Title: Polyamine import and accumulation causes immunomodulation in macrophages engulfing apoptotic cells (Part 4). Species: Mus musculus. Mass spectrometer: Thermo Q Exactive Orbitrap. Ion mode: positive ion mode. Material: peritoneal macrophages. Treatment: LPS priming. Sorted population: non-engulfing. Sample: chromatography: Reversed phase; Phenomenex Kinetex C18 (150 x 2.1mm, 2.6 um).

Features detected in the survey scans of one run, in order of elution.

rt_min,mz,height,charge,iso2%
4.17,404.815,8.1e5,-,-
4.17,204.966,5.7e5,-,-
4.17,209.946,5.4e5,-,-
4.17,215.983,2.5e5,-,-
4.17,277.964,2.3e5,-,-
4.17,275.888,2.1e5,-,-
4.17,317.899,1.5e5,-,-
4.17,143.011,1.2e5,-,-
4.17,110.017,1.1e6,-,-
4.17,232.997,4.5e5,-,-
4.17,288.918,2.3e5,-,-
4.17,189.959,2.2e5,-,-
4.17,388.842,1.6e5,-,-
4.17,163.491,1.3e5,-,-
4.17,249.938,1.2e5,-,-
4.17,185.492,1.2e5,-,-
4.17,253.026,1.0e5,-,-
4.18,88.510,7.0e5,-,-
4.18,182.977,6.7e5,-,-
4.18,303.883,4.8e5,-,-
4.18,242.998,2.1e5,-,-
4.18,118.065,1.9e5,-,-
4.18,127.967,1.8e5,-,-
4.18,111.985,6.9e5,-,-
4.19,251.023,2.8e5,-,-
4.19,310.854,1.1e5,-,-
4.19,138.066,1.0e5,-,-
4.19,489.967,1.3e5,-,-
4.19,157.097,1.2e5,-,-
4.19,266.937,1.1e5,-,-
4.19,125.972,1.0e5,-,-
4.20,117.935,2.2e5,-,-
4.20,182.998,1.2e5,-,-
4.21,184.961,2.8e5,-,-
4.21,139.999,1.5e5,-,-
4.21,199.997,1.4e5,-,-
4.21,152.082,1.2e5,-,-
4.21,167.106,1.1e5,-,-
4.21,271.893,9.5e4,-,-
4.22,94.066,3.0e5,-,-
4.22,122.071,2.5e5,-,-
4.22,170.980,1.9e5,-,-
4.22,110.033,1.5e5,-,-
4.22,142.122,1.1e5,-,-
4.22,187.126,9.3e4,-,-
4.23,110.017,8.8e5,-,-
4.24,90.009,6.3e5,-,-
4.24,107.518,3.4e5,-,-
4.24,113.959,2.6e5,-,-
4.24,332.922,2.2e5,-,-
4.24,289.888,2.0e5,-,-
4.24,424.947,1.2e5,-,-
4.24,394.786,9.4e4,-,-
4.25,156.966,6.8e5,-,-
4.25,173.000,2.7e5,-,-
4.25,274.900,2.4e5,-,-
4.25,193.929,1.9e5,-,-
4.25,134.117,1.1e5,-,-
4.25,184.485,1.3e5,-,-
4.25,120.025,1.1e5,-,-
4.26,326.872,1.4e5,-,-
4.26,318.791,9.9e4,-,-
4.26,112.520,3.1e5,-,-
4.26,234.005,1.4e5,-,-
4.27,128.971,9.8e4,-,-
4.27,137.037,9.1e4,-,-
4.27,224.996,2.4e5,-,-
4.28,114.018,1.5e5,-,-
4.28,182.978,4.1e5,-,-
4.28,113.960,2.5e5,-,-
4.28,113.960,2.2e5,-,-
4.28,113.968,1.7e5,-,-
4.28,163.491,1.7e5,-,-
4.28,336.801,1.4e5,-,-
4.28,347.011,1.1e5,-,-
4.29,237.992,3.5e5,-,-
4.29,159.965,2.6e5,-,-
4.29,139.123,2.5e5,-,-
4.29,115.519,1.3e5,-,-
4.29,123.092,1.1e5,-,-
4.29,481.723,1.0e5,-,-
4.29,290.912,2.9e5,-,-
4.29,169.990,1.9e5,-,-
4.29,256.002,1.9e5,-,-
4.29,286.891,1.4e5,-,-
4.29,210.196,1.3e5,-,-
4.29,157.097,1.3e5,-,-
4.29,115.980,1.3e5,-,-
4.29,171.138,1.2e5,-,-
4.29,140.991,1.1e5,-,-
4.29,93.055,1.0e5,-,-
4.29,98.962,1.0e5,-,-
4.29,98.097,9.6e4,-,-
4.29,169.085,8.5e4,-,-
4.30,182.977,5.4e5,-,-
4.30,90.009,4.7e5,-,-
4.30,184.181,2.1e5,-,-
4.30,138.028,1.7e5,-,-
4.30,141.952,1.5e5,-,-
4.30,171.959,1.4e5,-,-
4.30,143.154,1.4e5,-,-
4.30,318.906,1.2e5,-,-
4.30,151.097,9.6e4,-,-
4.32,289.926,1.5e5,-,-
4.32,110.028,1.4e5,-,-
4.32,271.916,7.9e5,-,-
4.32,285.893,3.3e5,-,-
4.32,363.788,1.6e5,-,-
4.32,314.849,1.3e5,-,-
4.33,130.966,1.1e6,-,-
4.33,114.964,7.2e5,-,-
4.33,112.967,6.8e5,-,-
4.33,305.899,6.2e5,-,-
4.33,113.108,5.1e5,-,-
4.33,140.962,4.2e5,-,-
4.33,96.961,4.1e5,-,-
4.33,259.893,1.8e5,-,-
4.33,295.870,1.6e5,-,-
4.33,253.026,1.1e5,-,-
4.33,245.993,9.1e4,-,-
4.33,77.999,1.3e6,-,-
4.33,72.938,5.7e5,-,-
4.33,100.932,2.9e5,-,-
4.33,126.955,1.7e5,-,-
4.34,77.002,9.0e4,-,-
4.35,125.972,1.1e5,-,-
4.35,105.017,1.0e5,-,-
4.35,96.045,8.8e4,-,-
4.35,90.009,4.4e5,-,-
4.35,98.016,1.8e5,-,-
4.35,141.952,1.4e5,-,-
4.35,138.066,1.1e5,-,-
4.36,110.017,5.7e5,-,-
4.37,113.007,2.3e5,-,-
4.37,161.494,8.8e4,-,-
4.37,138.495,8.5e4,-,-
4.37,230.889,8.2e4,-,-
4.37,151.097,7.8e4,-,-
4.38,90.009,3.5e5,-,-
4.38,174.976,1.7e5,-,-
4.38,114.961,1.3e5,-,-
4.39,383.921,8.1e4,-,-
4.39,391.283,1.1e5,-,-
4.39,87.045,7.7e4,-,-
4.40,141.952,1.5e5,-,-
4.41,170.985,1.5e6,-,-
4.41,114.021,1.2e5,-,-
4.41,163.491,8.5e4,-,-
4.41,316.890,7.3e4,-,-
4.42,142.959,3.6e5,-,-
4.42,154.985,3.2e5,-,-
4.42,132.975,2.0e5,-,-
4.42,112.520,2.0e5,-,-
4.42,314.848,1.2e5,-,-
4.42,138.980,1.0e5,-,-
4.42,249.938,9.3e4,-,-
4.42,326.872,8.2e4,-,-
4.42,135.066,8.1e4,-,-
4.42,147.970,1.3e5,-,-
4.42,123.049,1.1e5,-,-
4.42,303.920,9.4e4,-,-
4.42,176.013,8.6e4,-,-
4.42,254.948,7.7e4,-,-
4.43,227.200,8.8e4,-,-
4.43,134.117,8.6e4,-,-
4.43,73.085,8.4e4,-,-
4.44,201.999,9.9e4,-,-
4.44,184.485,7.2e4,-,-
4.44,182.977,3.6e5,-,-
4.44,130.977,1.7e5,-,-
4.44,199.132,7.9e4,-,-
4.45,110.017,3.2e5,-,-
4.45,116.018,1.0e5,-,-
4.45,151.096,9.3e4,-,-
4.45,128.971,7.0e4,-,-
4.46,138.980,1.2e5,-,-
4.46,101.509,1.1e5,-,-
4.46,214.986,8.2e4,-,-
4.46,119.090,7.7e4,-,-
4.46,188.995,7.8e4,-,-
4.47,114.021,1.1e5,-,-
4.47,158.154,7.7e4,-,-
4.47,142.962,5.2e5,-,-
4.47,202.975,1.8e5,-,-
4.47,99.081,7.8e4,-,-
4.47,90.977,6.1e4,-,-
4.48,87.005,5.8e5,-,-
4.48,141.964,1.3e5,-,-
4.48,280.021,8.0e4,-,-
4.48,95.086,7.5e4,-,-
4.48,298.877,7.2e4,-,-
4.48,103.510,3.3e5,-,-
4.48,112.520,1.5e5,-,-
4.49,144.138,1.0e5,-,-
4.49,127.112,9.3e4,-,-
4.50,105.520,1.9e5,-,-
4.50,113.968,1.9e5,-,-
4.50,114.021,1.2e5,-,-
4.50,260.923,9.6e4,-,-
4.50,112.956,8.0e4,-,-
4.50,135.066,7.5e4,-,-
4.50,115.039,7.1e4,-,-
4.50,101.528,1.0e5,-,-
4.50,142.123,7.5e4,-,-
4.52,182.950,9.3e4,-,-
4.52,183.138,8.2e4,-,-
4.52,197.153,7.8e4,-,-
4.53,137.060,9.0e4,-,-
4.53,236.906,7.7e4,-,-
4.53,176.952,7.5e4,-,-
4.53,143.981,6.8e4,-,-
4.53,136.112,6.7e4,-,-
4.54,141.139,2.2e5,-,-
4.54,90.009,1.9e5,-,-
4.54,124.039,1.2e5,-,-
4.54,211.940,1.1e5,-,-
4.54,209.153,8.6e4,-,-
4.55,183.101,7.0e4,-,-
4.55,179.063,6.8e4,-,-
4.55,275.888,7.7e4,-,-
4.55,140.070,7.7e4,-,-
4.56,168.919,1.0e5,-,-
4.56,119.086,7.7e4,-,-
4.56,216.123,7.3e4,-,-
4.57,159.976,8.8e4,-,-
4.57,98.962,7.7e4,-,-
4.57,111.067,7.3e4,-,-
4.59,298.877,8.3e4,-,-
4.59,193.998,7.3e4,-,-
4.60,141.953,1.3e5,-,-
4.60,71.061,8.2e4,-,-
4.60,226.974,6.9e4,-,-
4.60,145.170,6.5e4,-,-
4.61,197.153,7.1e4,-,-
4.61,211.169,6.1e4,-,-
4.61,124.039,1.4e5,-,-
4.61,139.047,8.0e4,-,-
4.61,194.979,7.8e4,-,-
4.61,145.097,6.7e4,-,-
4.62,101.528,9.0e4,-,-
4.62,140.982,7.9e4,-,-
4.63,160.969,2.3e5,-,-
4.63,113.961,1.8e5,-,-
4.63,141.953,1.2e5,-,-
4.63,126.077,6.2e4,-,-
4.63,159.149,6.1e4,-,-
4.64,110.017,1.7e5,-,-
4.64,178.975,8.7e4,-,-
4.64,91.025,7.1e4,-,-
4.64,224.988,9.8e4,-,-
4.64,122.068,9.0e4,-,-
4.64,114.961,8.1e4,-,-
4.64,137.082,6.4e4,-,-
4.65,90.009,1.3e5,-,-
4.65,182.950,8.0e4,-,-
4.67,140.070,7.2e4,-,-
4.67,129.102,6.1e4,-,-
4.67,136.062,5.8e4,-,-
4.67,124.039,1.5e5,-,-
4.67,115.039,7.7e4,-,-
4.67,173.117,6.6e4,-,-
4.67,117.074,5.0e4,-,-
4.68,282.910,7.4e4,-,-
4.68,214.003,7.0e4,-,-
4.69,118.943,2.2e5,-,-
4.69,154.985,1.0e5,-,-
4.69,216.123,7.3e4,-,-
4.69,164.070,6.9e4,-,-
4.69,89.009,6.4e4,-,-
4.69,179.493,5.6e4,-,-
4.69,190.984,5.4e4,-,-
4.70,236.906,7.6e4,-,-
4.71,108.959,1.1e5,-,-
4.71,144.138,8.1e4,-,-
4.71,119.014,7.3e4,-,-
4.71,159.149,7.3e4,-,-
4.71,252.943,6.1e4,-,-
4.71,111.024,6.7e4,-,-
4.71,159.101,6.4e4,-,-
4.71,137.096,6.2e4,-,-
4.73,255.943,5.3e4,-,-
4.74,138.980,6.1e4,-,-
4.75,138.027,8.3e4,-,-
4.75,137.082,5.8e4,-,-
4.75,73.066,8.0e4,-,-
4.75,161.973,5.1e4,-,-
4.76,141.979,7.5e4,-,-
4.76,267.042,7.5e4,-,-
4.76,115.039,7.3e4,-,-
4.76,176.952,6.9e4,-,-
4.76,330.915,6.2e4,-,-
4.76,136.112,6.1e4,-,-
4.76,178.975,5.6e4,-,-
4.76,187.959,5.4e4,-,-
4.76,136.062,5.3e4,-,-
4.77,100.033,2.2e5,-,-
4.77,171.959,6.4e4,-,-
4.77,326.919,5.8e4,-,-
4.77,117.102,4.8e4,-,-
4.78,331.915,6.4e4,-,-
4.78,156.984,6.1e4,-,-
4.78,141.102,4.8e4,-,-
4.78,193.998,5.9e4,-,-
4.79,110.522,1.4e6,-,-
4.79,126.077,6.7e4,-,-
4.80,137.096,6.1e4,-,-
4.81,122.068,5.4e4,-,-
4.81,173.117,6.5e4,-,-
4.81,200.991,5.7e4,-,-
4.82,131.070,4.9e4,-,-
4.82,153.055,9.2e4,-,-
4.82,224.988,8.3e4,-,-
4.82,137.082,6.3e4,-,-
4.83,90.977,7.4e4,-,-
4.83,91.505,7.0e4,-,-
4.83,154.985,6.6e4,-,-
4.84,183.981,6.1e4,-,-
4.85,182.977,1.5e5,-,-
4.85,195.138,6.5e4,-,-
4.85,155.987,6.0e4,-,-
4.85,190.979,5.8e4,-,-
4.85,159.149,5.5e4,-,-
4.85,83.086,5.5e4,-,-
4.85,218.984,5.2e4,-,-
4.85,153.956,5.1e4,-,-
4.85,138.980,5.3e4,-,-
4.85,199.000,5.2e4,-,-
4.86,109.065,6.5e4,-,-
4.86,111.067,6.1e4,-,-
4.86,184.485,5.7e4,-,-
4.86,168.919,7.3e4,-,-
4.86,145.050,6.4e4,-,-
4.86,181.993,6.1e4,-,-
4.86,116.966,6.0e4,-,-
4.87,186.112,6.4e4,-,-
4.88,110.522,1.2e6,-,-
4.88,129.055,7.0e4,-,-
4.88,176.953,6.3e4,-,-
4.88,175.090,5.9e4,-,-
4.88,79.520,5.4e4,-,-
4.90,256.002,5.0e4,-,-
4.91,122.071,1.7e5,-,-
4.91,137.096,5.7e4,-,-
4.91,83.050,4.4e4,-,-
4.91,113.035,5.8e4,-,-
4.91,199.000,4.6e4,-,-
4.92,145.086,5.3e4,-,-
4.93,182.977,1.4e5,-,-
4.94,182.996,6.1e4,-,-
4.94,98.962,5.6e4,-,-
4.94,145.049,5.5e4,-,-
4.94,147.990,5.3e4,-,-
4.94,144.138,4.8e4,-,-
4.94,170.081,4.7e4,-,-
4.94,186.018,4.6e4,-,-
4.95,125.972,5.0e4,-,-
4.96,110.522,1.1e6,-,-
4.96,255.943,8.7e4,-,-
